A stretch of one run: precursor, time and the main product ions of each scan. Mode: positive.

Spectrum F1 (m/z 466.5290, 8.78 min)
98.984:9999
126.022:2691
323.269:1485
464.434:1416
282.271:1114
464.487:1044
464.284:1020
270.313:998
242.252:928
213.164:882
432.361:882
426.372:859
464.350:835
127.140:789

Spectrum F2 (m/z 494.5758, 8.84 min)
98.984:9999
435.358:2372
267.169:2207
492.510:1536
242.286:1097
492.548:877
114.947:850
283.177:700
270.319:686
353.275:535
203.114:521
116.994:480
464.022:466
268.177:452

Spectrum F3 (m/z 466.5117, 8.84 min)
98.985:9999
341.284:1858
464.467:1829
135.115:1416
227.204:1357
464.390:1268
163.141:1180
165.043:1180
463.459:1151
149.134:1062
161.130:1032
175.148:1032
219.173:1032
147.115:974

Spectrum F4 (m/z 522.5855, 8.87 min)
190.902:9999
520.515:9231
227.203:8655
262.260:7886
489.321:7886
520.553:6926
176.135:6542
83.085:6158
162.139:5963
256.256:5771
390.747:5771
253.056:5579
419.019:5579
87.055:5387

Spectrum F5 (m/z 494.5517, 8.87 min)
98.983:9999
492.513:2909
267.168:1853
435.362:840
116.993:753
270.322:709
476.127:709
492.423:579
85.105:463
125.136:463
341.304:463
253.830:434
196.097:405
253.768:405

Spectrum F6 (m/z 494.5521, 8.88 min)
98.983:9999
435.360:2594
267.167:2406
492.518:1887
242.281:1447
421.271:864
270.319:661
449.525:661
436.374:645
216.147:613
393.886:566
465.375:566
486.523:534
123.118:503

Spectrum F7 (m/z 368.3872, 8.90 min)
368.391:9999
366.378:1587
213.176:870
349.350:696
308.365:674
144.135:652
339.241:652
350.351:652
300.048:587
88.072:522
147.114:478
350.277:413
145.140:370

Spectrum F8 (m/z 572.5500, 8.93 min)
572.542:9999
121.066:3305
138.094:3161
570.717:2934
121.099:1766
569.434:1738
313.270:1623
206.164:1538
301.292:1367
570.388:1282
365.156:1168
139.094:1111
180.088:1054
186.125:1054

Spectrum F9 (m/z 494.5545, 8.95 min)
98.984:9999
267.174:1723
435.366:1255
492.517:1255
270.312:951
436.372:910
87.044:772
89.061:593
284.294:579
437.866:552
481.409:538
446.467:483
242.291:469
269.027:469

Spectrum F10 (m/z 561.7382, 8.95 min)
310.310:9999
282.281:9477
327.336:1781
559.379:1683
117.090:1584
299.303:1160
311.312:1152
309.325:1037
281.293:907
215.147:776
283.284:719
124.087:629
559.470:596
558.478:515

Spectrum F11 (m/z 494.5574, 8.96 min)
98.984:9999
435.362:3339
492.512:1681
436.361:1569
267.171:1490
116.994:1221
155.015:863
492.555:605
87.044:493
103.061:404
242.289:404

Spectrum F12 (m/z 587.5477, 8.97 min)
587.551:9999
233.174:1794
117.095:1528
115.077:1462
366.274:1462
584.562:1395
584.471:1362
568.534:1295
558.020:1262
334.245:1229
342.714:1196
258.107:1163
293.209:1163
557.983:1163

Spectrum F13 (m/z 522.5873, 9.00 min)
283.274:9999
520.485:9547
225.043:7729
454.078:7729
520.571:7729
520.387:7504
380.339:7046
83.084:6820
242.281:6589
456.327:6589
481.500:6363
488.489:6363
519.480:6363
98.980:6137

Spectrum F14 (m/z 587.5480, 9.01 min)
587.545:9999
585.480:1517
167.177:1405
411.376:1349
585.434:1321
585.548:1293
246.924:1208
200.172:1152
108.087:1124
121.101:1124
135.059:1067
558.020:1039
311.305:955
568.529:927

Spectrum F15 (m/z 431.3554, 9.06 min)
98.984:9999
431.354:2968
151.075:1009
116.995:854
429.370:532
167.070:478

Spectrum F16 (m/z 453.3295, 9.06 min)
453.331:9999
187.037:5478
98.982:4812
435.363:1421
181.105:1276
188.039:1246
341.324:1160
209.087:1044
283.208:928
190.904:898
99.080:870
411.275:782
434.049:724
367.708:696

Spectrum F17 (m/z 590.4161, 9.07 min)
587.546:9999
310.311:5712
588.553:5268
175.136:2380
590.409:2380
587.397:1697
363.178:1279
588.290:1279
255.230:1161
475.184:1161
279.185:1131
428.314:1131
173.153:1101
227.186:1071

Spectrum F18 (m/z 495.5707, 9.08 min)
495.569:9999
98.984:4950
267.172:729
116.994:626
457.340:442
242.284:411
492.528:354
283.173:272
435.369:241
493.227:241
285.185:231
270.321:226
144.050:216

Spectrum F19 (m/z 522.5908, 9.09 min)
522.595:9999
227.200:316
98.986:304
520.544:275
299.265:257
519.518:251
97.105:233
482.138:215
203.126:203
465.361:203
81.037:197
473.126:197
283.227:179
207.034:167

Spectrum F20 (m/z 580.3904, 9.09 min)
580.393:9999
117.090:3935
255.232:2856
227.200:2333
233.170:1808
175.131:1661
184.166:1545
564.563:1487
577.534:1399
324.292:1312
534.262:1195
578.421:1195
282.214:1137
311.304:1078

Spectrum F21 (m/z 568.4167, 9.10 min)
282.278:9999
565.566:9872
310.310:9813
566.571:5478
311.316:2868
299.304:2519
327.334:2489
283.285:2079
281.294:1510
309.323:1269
117.092:1143
175.132:707
328.338:587
548.538:537

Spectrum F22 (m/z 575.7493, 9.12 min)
117.091:9999
175.133:6318
244.164:3781
227.194:3147
573.544:2868
186.127:2539
233.172:2258
573.363:2208
572.526:2182
255.235:1929
447.287:1625
291.208:1523
157.103:1345
87.041:1294

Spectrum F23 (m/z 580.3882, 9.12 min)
580.388:9999
578.405:3081
175.136:2929
117.089:2551
227.199:2424
310.313:2020
186.124:1590
284.293:1413
445.272:1413
233.169:1363
81.029:1237
577.388:1187
282.275:1136
329.301:1136

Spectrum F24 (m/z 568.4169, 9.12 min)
282.280:9999
310.310:7782
565.567:7660
566.567:4729
311.311:3012
309.326:2329
283.283:2264
327.341:1836
299.309:1670
281.295:1616
117.092:897
233.176:737
175.135:553
284.282:523

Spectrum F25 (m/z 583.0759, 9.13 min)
580.386:9999
580.886:6367
581.391:3300
273.188:2600
280.263:2333
186.121:2199
580.439:2134
564.574:2033
117.093:1899
311.298:1600
371.242:1500
81.072:1300
177.098:1267
219.005:1233

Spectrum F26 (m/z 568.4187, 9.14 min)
310.312:9999
282.279:9081
565.564:5248
566.574:3496
283.282:1958
299.305:1958
311.313:1914
117.092:1788
327.338:1766
309.327:1730
281.293:1590
175.131:1305
328.341:762
300.306:689

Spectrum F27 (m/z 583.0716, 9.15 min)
580.392:9999
117.092:4751
581.393:3078
273.188:2954
580.893:2893
175.134:2438
186.123:1549
565.568:1405
564.577:1363
305.861:1178
282.282:1136
215.145:1095
296.263:1033
233.170:992

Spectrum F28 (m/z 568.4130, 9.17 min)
310.310:9999
282.279:8261
565.569:7670
566.568:4204
309.327:2201
283.279:2087
311.315:1996
281.295:1919
327.336:1706
299.306:1683
117.091:1409
175.136:967
146.113:861
121.064:731

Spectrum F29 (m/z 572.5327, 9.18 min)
572.536:9999
121.067:6518
117.090:4899
138.091:3930
175.130:3332
233.177:2387
264.272:2064
554.513:2040
186.122:1592
555.532:1542
389.252:1493
137.103:1368
282.277:1368
527.355:1368

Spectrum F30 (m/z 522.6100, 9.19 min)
479.327:9999
255.238:8246
408.728:7020
520.564:7020
329.258:5964
519.317:5788
98.985:5612
191.125:5612
259.167:5612
311.299:5440
267.171:5264
203.176:5088
299.062:5088
190.907:4911

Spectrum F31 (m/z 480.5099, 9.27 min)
480.514:9999
478.509:4949
98.984:4788
436.366:2182
284.301:1303
256.305:1173
119.051:1043
169.097:1043
418.213:1010
409.002:912
100.986:880
177.117:880
465.377:880
254.226:782

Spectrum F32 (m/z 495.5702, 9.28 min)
495.571:9999
98.983:3467
270.314:436
242.286:358
116.994:354
435.360:303
493.568:239
85.102:234
187.036:234
267.173:216
243.287:198
215.143:175
457.341:170
187.145:165

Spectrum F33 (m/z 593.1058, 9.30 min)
576.573:9999
264.268:6108
577.577:4077
236.237:3855
117.090:1581
282.280:1434
233.175:1163
175.132:1094
265.270:936
291.214:683
237.239:651
224.236:638
558.571:569
327.335:531

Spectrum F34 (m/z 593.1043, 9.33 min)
576.575:9999
264.268:8354
236.236:6860
117.092:4243
175.132:3208
577.572:3208
265.273:2302
237.239:2187
254.249:2187
233.174:2138
310.310:1957
224.240:1595
282.287:1514
291.219:1415

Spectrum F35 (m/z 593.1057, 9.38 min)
264.268:9999
576.578:7065
236.241:6772
117.091:6611
577.581:3703
175.131:3676
265.270:2910
157.127:2778
237.242:2459
254.245:2355
282.277:2221
204.160:1852
146.111:1825
81.030:1561

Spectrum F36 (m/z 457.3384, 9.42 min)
457.342:9999
121.105:870
187.029:793
163.070:716
373.293:716
402.429:665
366.405:614
170.056:588
270.244:588
412.213:563
290.155:537
279.142:511
289.162:511
269.295:460

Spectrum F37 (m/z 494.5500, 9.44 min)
98.984:9999
267.172:4377
435.358:3380
116.994:1185
436.363:838
492.440:838
445.901:824
99.116:809
491.492:708
242.286:679
478.493:665
489.805:650
457.346:578
492.543:506

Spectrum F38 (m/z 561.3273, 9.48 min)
561.326:9999
559.385:5195
124.087:4831
282.277:4108
310.311:2998
264.274:1446
559.335:1240
558.514:1163
124.047:1111
281.962:1008
468.316:904
81.032:878
165.086:878
185.137:853

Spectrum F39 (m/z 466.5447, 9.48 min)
98.985:9999
223.061:2023
205.101:1850
449.247:1850
165.151:1735
258.075:1677
449.293:1504
240.156:1445
257.230:1387
239.147:1329
449.363:1329
464.388:1156
464.490:1099
300.082:925

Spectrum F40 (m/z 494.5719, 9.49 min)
494.565:9999
98.984:1351
435.361:240
492.507:144
267.178:125
270.322:125
242.287:123
457.339:123
87.047:112
268.181:88
283.216:65
492.297:62
492.541:62
445.943:58

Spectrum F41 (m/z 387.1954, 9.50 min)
387.200:9999
385.256:1924
385.294:1628
341.211:773
283.278:559
206.167:543
221.098:543
265.165:543
109.067:493
210.074:493
371.242:428
385.329:411
295.178:395
374.721:378

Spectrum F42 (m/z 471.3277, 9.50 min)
471.331:9999
468.543:1533
458.694:954
409.182:879
119.086:854
454.392:779
164.143:754
469.339:754
469.556:754
305.160:678
442.806:653
469.517:653
135.122:603
231.250:553

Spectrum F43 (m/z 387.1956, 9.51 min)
387.196:9999
385.254:2242
371.233:1230
341.187:1071
385.349:853
345.037:615
95.087:595
87.042:575
113.064:555
133.085:516
352.294:476
255.235:436
385.290:417
207.203:397

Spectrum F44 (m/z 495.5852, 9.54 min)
98.984:9999
435.358:2786
267.170:2261
436.365:1865
457.343:1328
242.280:1154
270.318:676
113.137:653
493.186:513
493.487:513
116.993:501
300.111:443
268.173:431
434.247:408

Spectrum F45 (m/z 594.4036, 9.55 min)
594.402:9999
576.571:2411
310.312:2322
283.266:2291
592.436:2262
327.335:1994
592.524:1815
591.366:1786
255.233:1577
592.585:1459
147.070:1399
117.094:1250
197.117:1220
157.112:1071

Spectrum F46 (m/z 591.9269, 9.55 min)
588.884:9999
589.388:8953
87.043:6744
264.267:6627
310.304:5930
311.289:5930
204.154:5232
590.395:4883
589.344:4767
580.601:4418
307.159:4302
576.567:4186
589.542:4186
314.285:4069

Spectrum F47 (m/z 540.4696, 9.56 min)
537.581:9999
538.586:3332
537.510:2201
538.521:1798
285.297:1251
403.335:980
540.469:835
282.276:770
284.292:607
536.579:553
299.303:409

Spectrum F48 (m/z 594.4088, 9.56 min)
594.402:9999
592.422:2883
264.265:2474
283.258:1887
555.441:1377
591.468:1122
117.092:1097
198.914:1020
101.061:995
279.691:944
309.322:944
518.589:944
175.135:918
236.234:918

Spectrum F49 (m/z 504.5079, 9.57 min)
457.274:9999
490.045:8595
502.365:8198
399.238:7999
191.109:7796
416.420:7195
501.501:7195
502.519:7195
502.296:5999
124.077:5796
219.203:5399
227.200:5399
402.228:5399
407.288:5000

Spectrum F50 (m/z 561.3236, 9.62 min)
559.385:9999
561.321:4875
124.087:3371
515.312:1699
282.285:1671
165.086:1588
214.114:1337
559.517:1337
361.318:975
184.152:947
283.157:864
190.900:835
219.211:835
558.558:835

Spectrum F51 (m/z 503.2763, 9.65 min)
503.284:9999
501.354:1671
457.278:1072
500.291:997
327.178:848
500.442:848
74.988:823
81.071:773
336.796:623
386.858:623
445.331:573
457.975:573
299.065:549
485.328:524

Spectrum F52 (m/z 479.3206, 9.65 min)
98.984:9999
479.327:5000
267.178:1246
228.236:1137
116.995:1101
124.933:903
283.179:812
435.369:704
242.251:632
98.113:596
477.324:578
211.208:505
268.182:505
123.000:469

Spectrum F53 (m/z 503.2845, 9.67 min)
503.286:9999
457.268:1999
411.267:1219
280.262:1073
501.357:1073
296.964:951
141.161:927
349.249:903
81.074:878
201.172:829
312.298:829
244.808:805
500.463:805
98.984:781

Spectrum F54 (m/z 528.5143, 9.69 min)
528.508:9999
105.068:1579
283.262:1412
138.135:873
525.604:688
187.132:651
525.262:651
525.457:651
105.083:613
260.085:576
507.523:576
89.047:539
94.061:539
123.100:539

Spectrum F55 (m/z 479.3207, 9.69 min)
479.320:9999
98.984:9848
267.174:2968
311.134:2546
256.266:2181
229.223:1484
284.288:1121
133.082:1061
435.365:1030
465.332:1000
476.332:970
124.939:879
283.170:697
436.358:697

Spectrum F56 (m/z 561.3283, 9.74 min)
559.383:9999
559.518:1805
559.322:1622
124.084:1156
87.090:933
180.135:832
365.365:832
287.130:811
285.309:771
513.363:730
268.260:710
205.002:690
185.192:669
516.330:669

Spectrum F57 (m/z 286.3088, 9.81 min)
286.312:9999
261.907:1008
111.075:558
118.968:451

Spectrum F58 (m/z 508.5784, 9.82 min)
508.581:9999
506.521:2452
505.514:2264
505.326:1910
311.169:1533
465.390:1250
282.278:1132
215.166:825
310.310:778
503.595:755
423.221:707
299.311:684
133.084:660
266.961:637

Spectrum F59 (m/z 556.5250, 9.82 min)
312.304:9999
311.294:7641
283.258:5932
554.367:5449
203.132:4958
554.520:3901
553.442:3659
453.347:3252
211.152:3088
554.968:2927
554.428:2846
113.138:2763
175.109:2763
556.518:2763

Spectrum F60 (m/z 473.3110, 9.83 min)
471.331:9999
98.982:1598
382.298:748
426.210:721
250.228:593
251.041:567
435.357:567
116.995:541
299.263:541
419.233:438
470.431:412

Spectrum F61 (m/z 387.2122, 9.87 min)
385.257:9999
341.195:9502
385.297:4751
179.123:2376
173.131:2078
315.174:1783

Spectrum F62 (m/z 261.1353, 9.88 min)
175.148:9999
164.106:9310
161.095:8615
91.053:7237
231.898:5515

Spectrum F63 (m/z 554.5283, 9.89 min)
554.531:9999
283.268:2497
122.095:1411
311.298:1387
552.517:1074
87.042:953
186.128:627
294.170:603
105.070:579
267.208:555
183.116:446
552.435:434
286.227:422
133.081:386

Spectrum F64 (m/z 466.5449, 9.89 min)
287.195:9999
84.086:8921
438.235:8651
446.128:6760
464.364:6491
464.281:6217
133.090:5947
227.200:5947
284.022:5678
417.019:5678
226.046:4865

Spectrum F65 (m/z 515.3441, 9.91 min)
512.498:9999
197.131:5052
470.311:3299
500.971:3299
508.539:3299
513.458:3092
513.521:2990
164.135:2783
414.397:2783
440.900:2783
512.339:2783
283.264:2681
512.780:2371
484.186:2164

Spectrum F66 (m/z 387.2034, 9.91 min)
385.249:9999
385.283:5886
176.156:3332
110.103:2777
133.086:2666
385.208:2443
341.175:2334
283.159:2221
371.222:2221
352.264:1777

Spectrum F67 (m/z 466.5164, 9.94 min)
231.219:9999
464.295:8806
239.146:7617
298.291:7617
116.993:7141
451.363:7141
424.127:6188
134.088:5952
85.097:5236
127.072:5236
424.453:5236
270.316:5000
460.756:5000
461.083:5000

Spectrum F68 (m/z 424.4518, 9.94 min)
424.455:9999
422.351:620
200.204:596
348.691:477
207.020:393
209.159:334
223.119:310
229.232:274
284.297:262
422.438:250
89.058:238
357.975:238
151.109:226
256.265:226

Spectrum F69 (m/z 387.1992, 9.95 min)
387.195:9999
385.249:2102
385.301:1084
296.324:796
313.118:663
150.984:619
385.189:597
368.385:575
371.226:487

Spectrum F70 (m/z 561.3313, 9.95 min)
561.323:9999
559.380:7460
515.324:998
124.085:812
220.222:575
516.323:558
540.515:558
407.374:491
394.281:457
283.265:440
460.348:440
480.937:440
280.275:423
556.969:406

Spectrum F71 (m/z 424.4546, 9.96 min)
424.454:9999
407.336:471
421.773:432
191.175:419
277.089:419
177.125:393
186.190:366
228.229:366
407.475:366
223.118:314
224.097:288
256.271:288
422.435:275
195.119:249

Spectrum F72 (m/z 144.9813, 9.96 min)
121.967:9999
144.981:2186
131.965:1650
116.975:409

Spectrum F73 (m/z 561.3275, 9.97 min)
561.326:9999
559.380:9594
559.526:1592
282.277:1256
546.526:964
261.228:897
291.242:852
165.118:807
179.081:807
558.481:807
559.464:807
150.134:740
310.311:718
404.354:718

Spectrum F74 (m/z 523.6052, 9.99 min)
523.600:9999
480.330:890
270.311:785
479.320:733
258.274:615
521.590:471
136.111:445
284.296:419
87.053:406
463.292:366
241.277:353
506.528:340
340.767:327
384.237:327

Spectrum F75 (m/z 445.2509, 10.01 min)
443.302:9999
443.334:6205
443.028:1990
442.990:1565
184.070:1516
107.968:1327
163.127:1185
399.230:853

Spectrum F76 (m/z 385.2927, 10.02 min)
383.283:9999
341.192:8996
385.292:7246
322.316:3749
329.195:3499
211.992:3373
344.216:3124
366.141:3124
339.248:3000
122.100:2625
283.123:2625
339.353:2625
383.231:2625
209.015:2249

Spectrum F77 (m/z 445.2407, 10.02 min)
445.243:9999
443.311:1788
429.106:948
433.983:922
399.240:759
144.099:704
258.019:704
399.116:651
217.008:623
109.099:515
428.354:515

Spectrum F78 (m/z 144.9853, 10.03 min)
121.966:9999
131.963:1158
117.982:524
103.954:444

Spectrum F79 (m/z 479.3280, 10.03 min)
479.322:9999
302.986:1053
477.275:1053
240.265:906
228.260:877
368.231:848
465.377:848
227.199:789
313.141:731
126.937:702
440.248:673
456.766:673
278.187:614
477.316:614

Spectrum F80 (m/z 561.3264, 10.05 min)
561.323:9999
559.384:8197
89.058:2115
559.522:1749
515.328:1488
559.335:966
330.848:862
173.151:783
182.125:783
310.301:731
174.191:705
205.165:652
559.595:652
559.625:652

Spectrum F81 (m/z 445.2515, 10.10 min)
443.301:9999
443.333:5830
399.238:4891
107.963:2015
401.247:1655
385.268:1367
443.188:1296

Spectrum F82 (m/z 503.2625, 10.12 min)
457.284:9999
501.321:6902
458.270:6068
501.359:4166
399.238:4047
415.369:4047
391.409:3927
106.067:3808
322.354:3570
229.155:3333
98.981:3094
310.795:2857
479.001:2857
437.241:2500

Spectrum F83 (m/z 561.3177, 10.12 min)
559.382:9999
515.322:2152
310.304:1540
559.582:1467
559.517:1247
506.899:929
284.261:880
459.269:831
516.323:831
278.251:734
557.981:734
311.296:685
464.537:685
558.522:685

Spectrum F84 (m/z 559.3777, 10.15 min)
559.372:9999
311.295:7704
556.528:4897
557.527:3818
557.361:1756
87.045:1689
283.256:1689
516.327:1689
203.128:1554
312.295:1284
416.005:1182
557.410:1182
323.306:1081
324.339:1047

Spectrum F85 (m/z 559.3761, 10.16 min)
559.383:9999
311.295:6659
283.265:3652
312.303:2149
515.323:1969
556.525:1916
557.522:1477
556.444:1424
206.142:1036
518.100:1036
285.267:907
98.982:829
117.090:829
118.094:829

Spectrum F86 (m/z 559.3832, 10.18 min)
559.384:9999
556.527:5273
311.295:3142
87.043:1675
557.541:1537
556.388:1284
541.503:1055
81.033:871
226.247:826
312.296:826
557.383:780
223.064:757
253.282:688
392.329:665

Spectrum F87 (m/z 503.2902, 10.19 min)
503.286:9999
501.355:1111
98.060:949
293.208:926
457.286:833
433.993:787
130.061:695
500.438:695
422.793:671
458.280:648
123.038:625
459.009:625
311.291:602
501.493:579

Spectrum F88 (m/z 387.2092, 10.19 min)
385.258:9999
341.189:3226
318.967:1506
328.185:1290
199.009:1237
385.306:968
283.139:914

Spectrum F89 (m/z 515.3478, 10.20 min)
515.355:9999
512.511:1023
313.306:652
314.086:652
186.065:635
261.067:476
513.523:476
90.049:459
124.110:441
213.040:441
469.346:441
513.374:441
177.108:423
513.283:423

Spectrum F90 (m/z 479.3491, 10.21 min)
98.981:9999
227.196:6558
311.130:6558
267.182:6393
292.041:3771
308.233:3279
476.498:3116
477.310:3116
401.318:2787

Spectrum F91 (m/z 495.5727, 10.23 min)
495.569:9999
270.316:694
489.811:281
98.988:275
242.280:268
87.044:262
493.388:249
407.248:216
453.207:216
340.350:209
492.503:209
492.852:203
492.893:196
258.273:190

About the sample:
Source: Homo sapiens
MS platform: maXis
Study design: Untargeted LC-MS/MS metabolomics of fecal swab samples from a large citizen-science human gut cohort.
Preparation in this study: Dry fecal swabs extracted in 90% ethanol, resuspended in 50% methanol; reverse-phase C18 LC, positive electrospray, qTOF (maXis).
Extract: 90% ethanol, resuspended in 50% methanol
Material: feces
Study: AmericanGut3K dataset
Keywords: Fecal
Accession: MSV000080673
